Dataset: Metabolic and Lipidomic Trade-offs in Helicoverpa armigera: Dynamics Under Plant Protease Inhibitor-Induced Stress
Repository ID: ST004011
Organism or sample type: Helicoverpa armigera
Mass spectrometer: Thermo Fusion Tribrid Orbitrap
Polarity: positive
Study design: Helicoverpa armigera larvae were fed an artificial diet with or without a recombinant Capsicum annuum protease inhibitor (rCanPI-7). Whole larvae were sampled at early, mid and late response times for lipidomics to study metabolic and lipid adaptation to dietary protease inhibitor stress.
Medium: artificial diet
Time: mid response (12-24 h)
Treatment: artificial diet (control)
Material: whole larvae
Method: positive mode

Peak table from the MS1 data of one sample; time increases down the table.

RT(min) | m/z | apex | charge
13.03 | 915.775 | 1.4e5 | -
13.03 | 997.795 | 8.7e4 | -
13.03 | 355.413 | 7.1e4 | -
13.06 | 596.562 | 3.9e5 | 1
13.06 | 692.620 | 2.1e5 | 1
13.06 | 904.602 | 1.7e5 | 1
13.06 | 894.777 | 8.0e4 | -
13.06 | 632.597 | 7.6e4 | -
13.06 | 297.279 | 5.7e4 | -
13.10 | 640.624 | 7.0e5 | 1
13.10 | 610.614 | 4.1e5 | -
13.10 | 552.572 | 1.5e5 | -
13.10 | 1056.674 | 1.4e5 | 1
13.10 | 1023.811 | 1.2e5 | -
13.10 | 899.732 | 1.1e5 | -
13.10 | 1030.658 | 1.1e5 | -
13.10 | 1035.614 | 9.2e4 | -
13.10 | 692.656 | 9.1e4 | -
13.10 | 570.546 | 8.7e4 | -
13.10 | 712.646 | 6.3e4 | -
13.13 | 671.559 | 7.6e5 | 1
13.13 | 858.720 | 5.7e5 | 1
13.13 | 628.375 | 3.4e5 | 1
13.13 | 684.651 | 1.3e5 | -
13.13 | 837.657 | 1.1e5 | -
13.13 | 744.651 | 1.0e5 | -
13.13 | 652.625 | 8.3e4 | -
13.13 | 687.533 | 7.6e4 | -
13.13 | 684.615 | 6.7e4 | -
13.13 | 277.216 | 6.6e4 | -
13.13 | 667.643 | 6.2e4 | -
13.16 | 661.539 | 6.0e5 | 1
13.16 | 959.804 | 3.3e5 | 1
13.16 | 786.638 | 2.8e5 | 1
13.16 | 624.600 | 2.6e5 | -
13.16 | 644.596 | 2.3e5 | 1
13.16 | 783.637 | 2.2e5 | 1
13.16 | 863.675 | 2.1e5 | 1
13.16 | 925.748 | 1.6e5 | -
13.16 | 662.607 | 1.5e5 | 1
13.16 | 920.792 | 1.4e5 | 1
13.16 | 604.603 | 1.3e5 | -
13.16 | 1061.629 | 1.2e5 | 1
13.16 | 918.777 | 1.2e5 | -
13.16 | 577.869 | 9.0e4 | -
13.16 | 677.513 | 7.5e4 | -
13.16 | 768.672 | 5.5e4 | -
13.19 | 798.638 | 8.9e5 | 1
13.19 | 889.691 | 4.3e5 | 1
13.19 | 406.329 | 2.1e5 | 1
13.19 | 825.646 | 1.8e5 | -
13.19 | 789.653 | 1.5e5 | -
13.19 | 633.544 | 1.1e5 | -
13.19 | 923.732 | 9.0e4 | -
13.19 | 359.316 | 6.6e4 | -
13.22 | 828.649 | 4.8e5 | -
13.22 | 776.618 | 3.8e5 | 1
13.22 | 931.680 | 2.2e5 | 1
13.22 | 744.594 | 2.2e5 | 1
13.22 | 654.604 | 2.0e5 | 1
13.22 | 659.559 | 2.0e5 | -
13.22 | 824.615 | 1.7e5 | 1
13.22 | 795.636 | 1.5e5 | 1
13.22 | 362.926 | 1.1e5 | -
13.22 | 807.543 | 1.0e5 | 1
13.22 | 601.518 | 8.9e4 | -
13.22 | 650.609 | 7.4e4 | -
13.22 | 794.688 | 6.8e4 | -
13.22 | 820.621 | 6.5e4 | -
13.22 | 807.571 | 5.5e4 | -
13.22 | 686.440 | 5.2e4 | -
13.25 | 682.599 | 6.5e5 | 1
13.25 | 698.609 | 5.7e5 | 1
13.25 | 887.732 | 3.6e5 | 1
13.25 | 882.778 | 3.1e5 | 1
13.25 | 650.645 | 3.0e5 | 1
13.25 | 672.593 | 2.8e5 | 1
13.25 | 779.798 | 2.7e5 | 1
13.25 | 687.554 | 1.7e5 | 1
13.25 | 846.719 | 1.6e5 | 1
13.25 | 738.662 | 1.6e5 | -
13.25 | 624.848 | 8.3e4 | -
13.25 | 702.864 | 7.2e4 | -
13.25 | 692.836 | 6.8e4 | -
13.25 | 413.267 | 5.7e4 | -
13.29 | 885.716 | 2.8e5 | 1
13.29 | 646.613 | 1.4e5 | -
13.29 | 498.901 | 1.3e5 | -
13.29 | 929.722 | 1.2e5 | -
13.29 | 788.661 | 1.1e5 | -
13.29 | 707.492 | 8.0e4 | -
13.29 | 634.877 | 7.9e4 | -
13.29 | 820.703 | 6.1e4 | -
13.32 | 880.764 | 3.3e5 | 1
13.32 | 961.822 | 3.0e5 | 1
13.32 | 999.812 | 1.6e5 | 1
13.32 | 293.211 | 1.4e5 | -
13.32 | 666.640 | 1.4e5 | -
13.32 | 942.795 | 1.3e5 | -
13.32 | 835.602 | 1.1e5 | -
13.32 | 955.738 | 1.1e5 | 1
13.32 | 297.242 | 1.1e5 | -
13.32 | 680.619 | 9.7e4 | -
13.32 | 676.661 | 9.5e4 | -
13.32 | 488.873 | 9.5e4 | -
13.32 | 983.788 | 7.4e4 | -
13.32 | 708.514 | 4.9e4 | -
13.35 | 708.615 | 3.2e5 | 1
13.35 | 879.745 | 2.9e5 | -
13.35 | 898.750 | 2.2e5 | 1
13.35 | 819.627 | 1.9e5 | 1
13.35 | 853.729 | 1.7e5 | 1
13.35 | 636.630 | 1.2e5 | -
13.35 | 807.636 | 1.0e5 | 1
13.35 | 903.706 | 9.1e4 | 1
13.35 | 1008.800 | 8.7e4 | 1
13.35 | 856.704 | 7.3e4 | -
13.35 | 669.659 | 4.9e4 | -
13.35 | 340.358 | 3.6e4 | -
13.38 | 715.547 | 8.9e5 | 1
13.38 | 872.735 | 8.3e5 | 1
13.38 | 834.719 | 7.3e5 | 1
13.38 | 832.242 | 4.5e5 | 1
13.38 | 663.533 | 4.1e5 | 1
13.38 | 341.305 | 4.1e5 | -
13.38 | 783.535 | 3.7e5 | 1
13.38 | 877.691 | 2.8e5 | 1
13.38 | 625.577 | 2.5e5 | 1
13.38 | 839.675 | 2.0e5 | 1
13.38 | 705.518 | 1.9e5 | 1
13.38 | 808.704 | 1.8e5 | 1
13.38 | 670.599 | 1.8e5 | 1
13.38 | 960.825 | 1.6e5 | -
13.38 | 919.509 | 1.6e5 | 1
13.38 | 1032.674 | 1.3e5 | 1
13.38 | 494.530 | 1.2e5 | -
13.38 | 773.506 | 1.2e5 | -
13.38 | 965.779 | 1.1e5 | 1
13.38 | 1025.827 | 1.1e5 | 1
13.38 | 713.570 | 6.9e4 | -
13.38 | 987.496 | 6.1e4 | -
13.38 | 320.288 | 4.9e4 | -
13.41 | 668.620 | 7.3e5 | 1
13.41 | 772.275 | 1.7e5 | 1
13.41 | 1037.629 | 8.4e4 | -
13.41 | 909.482 | 7.2e4 | -
13.41 | 851.522 | 6.5e4 | -
13.41 | 1063.644 | 5.7e4 | -
13.45 | 869.724 | 4.5e5 | 1
13.45 | 805.680 | 3.8e5 | 1
13.45 | 673.575 | 2.7e5 | 1
13.45 | 829.652 | 2.6e5 | -
13.45 | 802.671 | 2.1e5 | -
13.45 | 881.665 | 1.5e5 | 1
13.45 | 696.615 | 1.1e5 | -
13.45 | 1058.690 | 1.0e5 | -
13.45 | 452.395 | 7.3e4 | -
13.45 | 720.687 | 7.0e4 | -
13.45 | 722.630 | 6.6e4 | -
13.45 | 467.803 | 6.1e4 | -
13.45 | 511.473 | 5.9e4 | -
13.45 | 728.635 | 5.7e4 | -
13.45 | 339.290 | 5.4e4 | -
13.48 | 384.347 | 2.0e5 | -
13.48 | 502.317 | 7.9e4 | -
13.48 | 922.807 | 7.6e4 | -
13.48 | 843.704 | 7.0e4 | -
13.48 | 830.686 | 6.3e4 | -
13.51 | 694.635 | 7.2e5 | 1
13.51 | 940.800 | 5.7e5 | -
13.51 | 775.670 | 4.4e5 | -
13.51 | 926.781 | 2.6e5 | 1
13.51 | 1050.846 | 2.2e5 | 1
13.51 | 772.682 | 2.1e5 | 1
13.51 | 954.788 | 1.9e5 | 1
13.51 | 638.646 | 1.8e5 | 1
13.51 | 228.190 | 1.5e5 | -
13.51 | 985.709 | 1.4e5 | 1
13.51 | 312.165 | 1.1e5 | -
13.51 | 953.793 | 1.1e5 | -
13.51 | 599.380 | 1.0e5 | -
13.51 | 228.440 | 1.0e5 | -
13.51 | 228.194 | 1.0e5 | -
13.51 | 883.723 | 1.0e5 | -
13.51 | 465.144 | 9.5e4 | -
13.51 | 777.676 | 9.1e4 | -
13.51 | 975.680 | 8.5e4 | -
13.51 | 818.684 | 7.4e4 | -
13.51 | 228.444 | 5.6e4 | -
13.51 | 628.500 | 5.2e4 | -
13.51 | 921.591 | 4.9e4 | -
13.54 | 848.735 | 3.7e5 | -
13.54 | 689.570 | 3.3e5 | 1
13.54 | 764.656 | 3.3e5 | 1
13.54 | 907.681 | 1.7e5 | 1
13.54 | 912.698 | 1.3e5 | -
13.54 | 822.719 | 1.2e5 | 1
13.54 | 812.678 | 1.1e5 | -
13.54 | 740.677 | 9.4e4 | 1
13.54 | 858.756 | 9.2e4 | 1
